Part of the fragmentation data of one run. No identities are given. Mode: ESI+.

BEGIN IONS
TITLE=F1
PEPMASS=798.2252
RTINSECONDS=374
102.0536 51
102.0680 33
110.0688 27
111.0930 28
120.0798 100
124.0795 32
129.1018 80
130.0640 22
133.0854 35
134.0930 28
136.0728 35
137.0779 24
138.0539 22
157.1310 20
166.0830 26
173.0914 21
173.1263 22
177.1107 38
183.1117 23
195.0912 24
197.1266 27
199.0622 22
200.1096 21
201.1228 21
204.1168 20
215.1424 32
221.1382 34
226.0796 23
235.1184 23
237.1388 22
424.2189 21
431.1359 20
463.2299 21
485.2275 20
606.2974 23
731.9358 25
END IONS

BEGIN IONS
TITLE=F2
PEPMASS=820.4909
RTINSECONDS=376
102.0688 22
110.0711 22
120.0796 57
124.0802 23
129.0655 16
129.1021 100
130.0636 13
133.0861 15
136.0748 23
157.1389 13
158.0967 15
159.0911 24
169.0963 16
183.1466 14
197.1625 13
199.1774 13
201.1223 14
205.0983 22
213.0883 14
217.0811 13
226.1171 14
231.1110 20
233.0915 22
240.0949 18
240.1312 14
242.1136 17
267.1478 14
301.1524 13
340.1894 14
397.2071 26
415.1795 14
531.2750 13
612.8389 14
762.8726 15
763.7037 13
795.4344 16
END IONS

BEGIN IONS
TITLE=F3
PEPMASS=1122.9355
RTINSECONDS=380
104.0536 22
110.0720 18
120.0801 100
129.1013 14
153.1027 13
175.0871 15
186.1222 16
191.1168 16
201.1053 27
202.0797 15
214.0847 14
215.1366 14
217.0813 16
219.1137 12
229.0991 56
230.1088 14
272.1071 13
286.1000 13
341.1441 33
358.1672 15
371.1689 12
376.1661 63
377.1693 13
400.1457 16
418.1618 11
454.2277 12
461.2565 17
489.2539 26
588.3203 16
686.6891 14
764.4074 32
898.4661 14
898.9614 20
949.4927 11
971.9990 17
972.5038 14
END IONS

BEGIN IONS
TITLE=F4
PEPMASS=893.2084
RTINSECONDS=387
102.0548 21
110.0702 39
120.0797 100
129.1018 97
136.0742 26
138.0889 21
155.0813 20
159.0907 40
169.0975 17
171.1118 24
173.1265 21
183.1473 25
185.1613 24
187.1076 47
187.1417 18
199.0732 17
212.0993 17
215.1014 41
216.1030 18
217.1398 21
225.1190 21
226.1174 18
227.1054 19
228.1311 18
240.1370 19
244.0927 21
261.1288 21
263.1420 16
271.1468 17
276.1338 18
285.1549 17
286.1380 22
330.1294 19
355.1576 16
405.1967 17
695.3807 17
END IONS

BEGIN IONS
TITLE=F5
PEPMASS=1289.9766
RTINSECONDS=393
120.0801 59
129.1015 100
136.0750 16
187.1052 35
199.1449 18
201.1226 40
214.1173 18
215.1025 26
228.1701 56
229.1138 15
231.1695 26
233.1645 43
234.1678 18
243.1333 41
244.0931 27
261.1584 51
301.1520 20
314.1684 21
326.1375 17
329.1781 16
344.1434 25
347.1001 24
356.2292 44
357.1767 16
390.2029 40
397.2129 16
398.2394 33
405.1772 17
457.2273 20
469.3121 17
470.3141 15
474.2466 24
577.1546 31
598.3562 22
671.3253 15
676.2236 17
END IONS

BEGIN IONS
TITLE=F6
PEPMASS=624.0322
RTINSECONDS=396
393.9697 4
475.9932 4
477.9886 6
540.0044 13
558.0165 4
622.0290 100
END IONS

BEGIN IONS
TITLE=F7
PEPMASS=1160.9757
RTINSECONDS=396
120.0803 61
129.1016 100
130.0685 23
143.1211 20
159.0916 27
187.1060 19
196.1423 17
198.1273 22
201.1225 21
211.1404 17
214.1576 27
215.1006 43
215.1379 27
228.1696 42
233.1607 29
235.1087 18
243.1339 39
261.1591 26
326.1319 26
330.1266 32
338.2137 23
344.1453 21
347.0986 29
356.2285 27
390.2080 18
391.2075 17
443.2212 23
461.2698 19
473.2404 17
520.2861 19
561.1980 17
577.1473 24
604.2941 18
676.2202 22
722.3571 20
1025.2627 18
END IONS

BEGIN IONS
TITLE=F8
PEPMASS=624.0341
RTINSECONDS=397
393.9687 4
455.9849 3
475.9928 4
477.9879 5
540.0045 12
558.0142 5
622.0292 100
END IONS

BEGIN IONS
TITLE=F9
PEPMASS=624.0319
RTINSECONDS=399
393.9691 4
455.9862 4
475.9919 3
477.9886 4
540.0046 13
558.0156 4
622.0287 100
END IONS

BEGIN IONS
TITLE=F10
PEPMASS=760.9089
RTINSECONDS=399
110.0699 29
119.0469 13
120.0803 13
127.0887 12
129.1018 100
130.0644 15
130.1068 14
136.0753 28
146.0658 12
157.1331 11
159.0908 11
166.0632 11
172.1131 14
183.1113 15
186.1247 11
201.1209 14
213.0821 12
217.0792 16
217.1351 34
218.1283 13
222.1210 11
226.1183 16
243.1361 13
245.0771 11
245.1297 14
251.1487 11
266.1596 12
267.1525 11
268.1218 12
319.1862 11
328.1591 11
355.2021 12
401.7129 11
455.2136 13
561.3198 11
658.3328 12
END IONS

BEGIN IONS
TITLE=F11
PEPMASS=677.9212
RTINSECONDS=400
104.0524 17
110.0708 46
120.0800 70
121.0839 14
129.1020 100
130.1042 16
136.0767 23
140.0695 14
159.0904 20
168.0643 13
172.1142 36
185.0912 13
187.1064 21
197.1276 13
199.1801 39
201.1250 27
202.0800 13
203.1043 20
213.0850 13
215.1395 25
217.1356 47
227.1758 21
229.1182 13
231.0957 22
233.1594 16
244.0874 18
245.1311 23
248.1497 16
249.1208 27
266.1603 33
276.1611 14
280.1417 15
288.1349 16
343.1636 13
405.1712 18
500.2466 14
END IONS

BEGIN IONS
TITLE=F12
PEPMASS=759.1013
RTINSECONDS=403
110.0733 100
120.0829 67
129.1046 83
130.0673 12
136.0780 48
141.1036 23
157.1004 14
157.1379 10
159.0944 32
169.0998 29
171.1156 13
181.1096 23
185.0946 10
185.1314 11
185.1679 37
186.0919 12
186.1273 14
187.0736 10
197.1314 10
201.1272 19
209.1060 31
212.1078 19
213.0895 10
213.1631 15
216.1013 11
235.1217 12
237.1346 13
238.1257 10
251.1537 10
256.1338 11
284.1280 13
298.1473 18
308.1755 11
467.1980 11
538.2368 11
654.3668 20
END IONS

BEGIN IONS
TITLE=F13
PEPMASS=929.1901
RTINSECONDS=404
110.0761 36
120.0859 72
129.1077 100
130.0700 32
132.0860 12
136.0814 45
157.1033 16
159.0976 80
167.0898 13
169.1048 14
169.1414 14
173.1361 17
183.1574 22
185.0991 18
185.1700 14
199.1888 12
201.1344 18
211.1527 16
213.0947 17
213.1710 14
215.1500 25
223.1183 18
229.1331 12
244.1406 15
250.1278 16
251.1140 12
270.1550 13
292.1494 12
295.1141 17
300.1293 22
324.1596 13
399.2466 16
731.3995 13
812.4755 13
812.7954 24
813.4653 11
END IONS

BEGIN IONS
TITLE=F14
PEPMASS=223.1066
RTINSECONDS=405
121.0339 13
149.0302 100
150.0332 11
END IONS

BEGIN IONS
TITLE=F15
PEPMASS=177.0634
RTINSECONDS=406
93.0374 8
121.0349 32
122.0369 7
149.0304 100
150.0333 15
END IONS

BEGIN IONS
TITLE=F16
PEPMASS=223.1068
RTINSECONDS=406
121.0342 17
149.0308 100
150.0337 13
END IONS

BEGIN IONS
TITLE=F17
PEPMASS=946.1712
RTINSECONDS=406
110.0761 100
116.0766 13
120.0860 38
129.1089 51
136.0841 14
141.1098 20
159.0973 14
169.1050 17
175.1266 8
185.1012 11
185.1358 8
185.1731 42
187.1530 8
201.1333 10
209.1134 22
212.1128 16
213.0977 10
213.1703 24
223.1644 8
225.1096 9
232.1236 15
235.1268 9
237.1414 14
244.1439 9
256.1772 9
272.1736 9
284.1372 12
298.1545 12
542.3261 8
546.2853 8
553.3352 8
638.3517 8
654.3857 14
757.4650 9
767.4786 15
792.4520 8
END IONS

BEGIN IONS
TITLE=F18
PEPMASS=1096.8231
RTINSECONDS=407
110.0737 37
116.0734 36
120.0823 28
129.0669 9
129.1046 100
130.1078 16
186.1262 10
201.1233 9
207.1174 11
213.1600 9
214.1650 9
217.1192 14
223.1576 15
226.1229 19
231.1063 13
232.1146 13
235.1124 10
240.1376 12
244.1312 11
249.1013 12
261.0937 10
267.1146 15
270.1111 10
375.1721 12
376.1271 9
380.1992 15
488.2092 9
489.2106 10
496.2488 9
528.2886 11
565.2908 13
571.2891 10
573.3470 9
767.4631 9
804.4304 9
804.6807 9
END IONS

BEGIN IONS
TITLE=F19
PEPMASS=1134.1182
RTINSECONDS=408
110.0734 65
120.0833 21
125.0737 14
129.1048 54
136.0774 37
156.0797 45
159.0947 15
166.0628 26
171.1165 13
185.0971 22
209.1434 18
213.0941 17
220.1110 40
228.1386 14
237.1385 100
238.1442 16
240.1383 16
247.1350 12
284.1290 32
285.1352 13
319.1461 15
337.2010 16
350.2256 52
351.2284 16
383.1991 13
407.2559 15
447.2474 17
451.2731 50
584.3093 13
609.0938 12
682.3636 15
725.4146 17
738.9166 21
749.8546 14
811.7987 14
812.4616 13
END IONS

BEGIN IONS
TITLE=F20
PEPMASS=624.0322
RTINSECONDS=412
393.9698 4
475.9922 4
477.9883 5
540.0046 13
558.0155 5
622.0287 100
END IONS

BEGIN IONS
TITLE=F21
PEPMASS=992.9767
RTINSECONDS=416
110.0709 73
116.0747 34
120.0819 71
129.1019 100
136.0754 50
156.0767 31
159.0910 76
166.0599 41
186.1228 40
199.1113 31
209.0988 32
209.1387 38
213.0857 51
217.1333 32
226.1196 32
226.1511 34
229.0894 39
237.1336 82
239.1521 54
240.1262 31
245.0782 34
256.1416 33
257.1220 35
277.1128 51
284.1225 44
285.1306 37
298.1381 38
323.1886 31
325.1846 38
338.0961 34
350.2137 33
451.2658 37
559.2906 31
613.8209 31
626.3289 37
655.3303 32
END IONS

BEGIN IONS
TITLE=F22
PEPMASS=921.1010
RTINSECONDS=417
101.0720 17
104.0512 20
110.0712 19
120.0798 46
129.1010 37
130.0502 47
136.0758 58
141.1067 22
147.0761 100
148.0805 41
155.0815 19
159.0912 55
185.1283 18
187.1441 29
199.1049 29
205.0983 18
214.1145 16
233.1654 17
237.1297 24
240.0972 17
244.0916 19
245.0938 34
246.1431 54
258.1108 41
259.1083 19
284.1211 18
344.1656 41
387.1412 21
413.1876 33
520.2421 21
542.2280 25
543.2274 21
622.0308 19
630.2231 17
667.3378 18
810.7516 19
END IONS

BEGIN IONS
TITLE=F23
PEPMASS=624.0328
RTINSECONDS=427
393.9698 3
477.9875 5
540.0051 11
558.0149 5
622.0292 100
END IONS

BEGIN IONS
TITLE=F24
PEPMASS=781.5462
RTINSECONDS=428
110.0703 38
120.0810 90
129.1022 100
130.0643 42
130.1063 18
132.0786 39
136.0753 43
137.0798 16
141.1007 15
155.0808 17
157.1366 15
158.0932 24
159.0898 99
171.1102 15
173.0907 16
176.1051 21
183.1121 18
186.0863 15
197.1629 15
199.1081 30
200.1390 15
213.1604 26
216.0972 19
227.1045 27
228.1299 24
230.1171 22
235.1076 16
240.1335 19
245.1279 15
258.1251 19
274.1227 17
288.1294 24
297.1574 19
329.1531 16
403.2151 16
593.8190 16
END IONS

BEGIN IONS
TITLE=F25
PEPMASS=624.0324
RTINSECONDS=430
393.9697 4
455.9850 4
475.9916 4
477.9873 7
540.0043 14
558.0153 5
622.0288 100
END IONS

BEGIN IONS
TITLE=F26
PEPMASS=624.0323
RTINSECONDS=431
393.9706 4
455.9863 3
475.9937 4
477.9872 6
540.0048 12
558.0164 5
622.0291 100
END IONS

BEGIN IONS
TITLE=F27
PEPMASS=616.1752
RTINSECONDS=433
110.0668 6
129.1005 6
155.0678 6
166.0505 6
187.0087 7
199.0147 6
228.1348 7
244.1251 6
259.0919 5
261.9989 6
271.9960 6
277.1091 7
310.9995 6
311.1783 6
351.9699 6
358.0486 7
371.9703 6
385.1622 6
425.2803 6
441.3676 6
448.9713 6
470.1357 7
473.7501 6
491.0294 7
495.0327 6
501.2305 6
540.0110 8
543.1761 6
557.1674 25
558.1630 12
558.2336 6
559.1714 8
578.0999 6
589.1641 8
614.1818 9
616.1749 100
END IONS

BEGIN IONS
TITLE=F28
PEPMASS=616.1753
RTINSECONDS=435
498.1479 5
543.1476 1
544.1501 1
555.1644 4
556.1665 2
557.1627 38
558.1644 14
559.1664 3
614.1799 9
616.1758 100
END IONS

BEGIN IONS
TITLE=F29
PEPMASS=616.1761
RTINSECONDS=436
498.1498 3
555.1656 2
556.1694 1
557.1625 40
558.1650 14
559.1677 3
614.1790 6
616.1761 100
END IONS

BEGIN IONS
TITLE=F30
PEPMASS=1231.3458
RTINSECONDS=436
110.8439 9
120.0804 17
129.1018 7
136.0753 7
186.0841 6
200.1024 5
226.1187 6
242.1495 6
259.1240 10
354.1727 6
366.1304 7
498.1439 8
560.1538 9
570.1757 9
571.1745 25
572.1802 21
585.2913 5
597.1520 9
606.3975 6
613.1765 10
614.1714 12
615.1702 100
616.1691 51
616.2350 6
617.1727 14
618.1821 6
640.3124 6
723.3997 6
805.3951 6
820.4479 6
961.8009 6
1086.3265 5
1139.0300 6
1209.2056 5
1229.3531 6
1231.3456 42
END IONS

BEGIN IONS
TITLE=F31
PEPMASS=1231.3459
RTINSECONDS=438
96.0500 4
120.0804 6
129.1014 5
136.0740 8
137.0841 5
172.1089 4
186.0849 5
194.0959 4
257.1234 4
284.1242 4
350.2119 5
498.1415 6
512.3124 5
527.9406 4
543.1343 4
555.1465 4
557.1633 4
560.1561 4
560.4807 4
569.1788 5
571.1768 24
572.1813 11
573.1895 5
598.1711 4
613.1735 7
615.1661 100
615.2391 5
616.1718 41
617.1745 12
618.1785 4
658.3223 4
767.3961 4
782.8098 4
839.9321 4
1147.8013 5
1231.3414 36
END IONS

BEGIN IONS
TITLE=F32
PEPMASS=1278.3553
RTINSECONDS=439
104.0513 7
120.0812 20
129.1038 18
168.0665 6
171.1135 7
183.1498 6
197.0481 5
284.1194 6
375.1422 6
407.1566 6
498.1457 6
531.2342 5
557.1641 7
571.1808 27
572.1823 8
575.2023 6
597.1571 7
615.1656 100
616.1687 56
617.1762 22
618.1769 7
629.8562 6
741.9404 6
767.4249 6
859.8549 5
1021.1365 7
1229.3513 8
1230.3496 6
1231.3518 33
1232.3632 29
1233.3525 22
1234.3549 7
1240.5806 5
1245.5707 6
1263.7080 6
1275.6571 6
END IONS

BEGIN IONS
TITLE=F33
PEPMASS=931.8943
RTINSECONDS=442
104.0537 25
110.0708 48
120.0798 31
129.1009 100
130.0643 19
132.0801 22
133.0603 21
136.0751 87
143.1165 17
147.0791 15
159.0901 47
183.1115 18
183.1476 34
200.1383 21
201.1183 19
211.1434 22
221.1353 15
226.1163 28
227.1084 15
229.1120 16
238.1189 16
244.1287 14
256.1288 19
257.1285 19
261.0928 15
310.2110 17
322.1428 16
325.1855 15
339.1980 19
341.2154 20
357.1675 15
358.1424 17
616.1745 26
617.1748 21
642.3480 16
646.3914 15
END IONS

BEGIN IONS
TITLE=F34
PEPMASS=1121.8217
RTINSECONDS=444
120.0806 53
129.1010 83
136.0760 70
138.0544 32
171.1110 30
183.1482 43
185.1300 30
201.0678 26
204.1335 54
217.0627 38
218.0673 26
242.1485 41
244.0908 47
249.1236 24
284.1969 34
314.1147 55
315.1265 51
317.2184 26
318.1855 28
326.1694 100
327.1739 33
355.2308 24
357.1747 32
426.2669 28
427.2033 26
428.2152 39
429.1778 33
454.2287 69
478.1934 35
628.2708 27
631.3400 50
794.4037 54
795.4017 35
907.4844 69
908.4866 38
1020.5756 31
END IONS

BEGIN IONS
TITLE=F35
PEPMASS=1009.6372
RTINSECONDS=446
120.0812 100
129.1015 61
133.0594 27
136.0752 64
171.1120 23
183.1482 74
201.0694 21
204.1339 56
211.1440 25
217.0625 24
221.1277 28
235.1438 21
242.1486 37
242.1840 27
244.0918 62
249.1237 23
284.1974 40
286.1214 38
298.2137 23
313.1858 21
314.1139 48
315.1285 60
316.1279 23
317.2171 21
326.1707 83
428.2060 27
429.1782 24
454.2299 21
478.1945 25
525.2635 25
631.3381 27
638.3492 26
794.4036 51
795.4078 29
907.4870 42
908.4853 43
END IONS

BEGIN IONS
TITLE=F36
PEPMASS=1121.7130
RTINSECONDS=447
120.0804 81
129.1022 49
136.0751 67
171.1139 26
183.1490 45
185.1276 21
204.1348 53
211.1438 35
217.0641 34
221.1258 21
242.1497 34
244.0917 54
284.1967 20
286.1195 34
313.1835 22
314.1136 59
315.1278 62
326.1690 100
407.1509 24
426.2691 20
428.2086 31
429.1797 30
454.2262 48
525.2662 31
542.2267 19
557.2313 26
631.3406 45
632.3469 23
741.3267 26
794.4011 86
795.4069 43
907.4843 57
908.4901 32
1020.5690 38
1021.5816 29
1091.6121 39
END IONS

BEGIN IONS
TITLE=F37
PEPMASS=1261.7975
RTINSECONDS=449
120.0814 51
129.1016 40
136.0756 48
183.1490 38
204.1346 64
242.1493 27
244.0919 40
284.1990 20
286.1196 19
314.1151 69
315.1265 31
317.2172 39
326.1711 100
327.1730 31
428.2120 31
429.1812 23
430.1897 19
454.2301 52
455.2308 18
478.1907 18
525.2652 33
542.2329 31
591.2798 24
628.2729 22
631.3347 34
671.2885 23
741.3210 51
742.3239 21
794.4054 90
795.4042 23
907.4875 46
908.4907 32
1020.5680 64
1021.5755 53
1091.6094 38
1092.6117 18
END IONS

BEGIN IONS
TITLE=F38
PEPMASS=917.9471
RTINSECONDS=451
110.0717 13
114.0532 14
120.0802 89
129.1018 49
136.0754 100
157.1326 26
171.1130 19
183.1475 44
185.1656 19
204.1335 19
211.1452 31
212.1021 16
221.1266 16
234.1224 14
235.1430 13
240.1347 13
244.0916 35
249.1224 16
263.1380 13
265.1176 18
276.1351 14
284.1967 17
314.1151 13
315.1285 24
318.1775 14
326.1678 44
327.1737 14
346.1747 14
357.1754 14
454.2292 16
478.1926 15
525.2693 21
631.3395 15
794.4045 26
795.4042 21
907.4901 20
END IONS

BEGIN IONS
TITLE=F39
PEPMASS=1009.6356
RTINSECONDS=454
110.0709 31
120.0804 96
121.0841 27
129.1014 69
136.0756 100
155.0831 32
157.1320 31
171.0738 27
171.1121 45
173.0752 28
183.1499 63
187.1423 39
201.1218 35
204.1288 30
211.1431 41
221.1239 32
229.1254 27
235.1444 30
242.1462 43
244.0921 96
249.1266 29
284.1932 47
298.0981 32
313.1905 39
314.1175 59
315.1269 100
317.2162 30
326.1705 53
357.1782 35
428.2150 45
525.2647 34
591.2758 38
631.3439 34
794.4014 54
907.4851 36
908.4749 29
END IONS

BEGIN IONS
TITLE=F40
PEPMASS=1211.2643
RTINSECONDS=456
120.0811 50
129.1017 15
136.0741 26
173.1281 16
185.1276 20
201.1227 12
240.0968 18
243.1332 18
258.1068 20
272.1713 20
274.0845 12
276.1312 15
284.0701 44
284.1974 12
302.0795 100
303.0824 18
311.1341 14
320.0909 50
329.1428 16
355.2310 13
371.1918 12
387.1664 18
397.2773 12
405.1785 18
415.1640 72
433.1730 54
434.1761 12
484.2495 91
485.2550 26
562.2168 40
587.2603 14
644.2819 48
645.2831 23
761.3129 32
772.3367 27
919.4080 14
END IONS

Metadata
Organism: Homo sapiens
Acquired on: maXis
Material: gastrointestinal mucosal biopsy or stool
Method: aqueous extract, maXis
Dataset: Human dataset
Tags: Human, Gastrointestinal tract
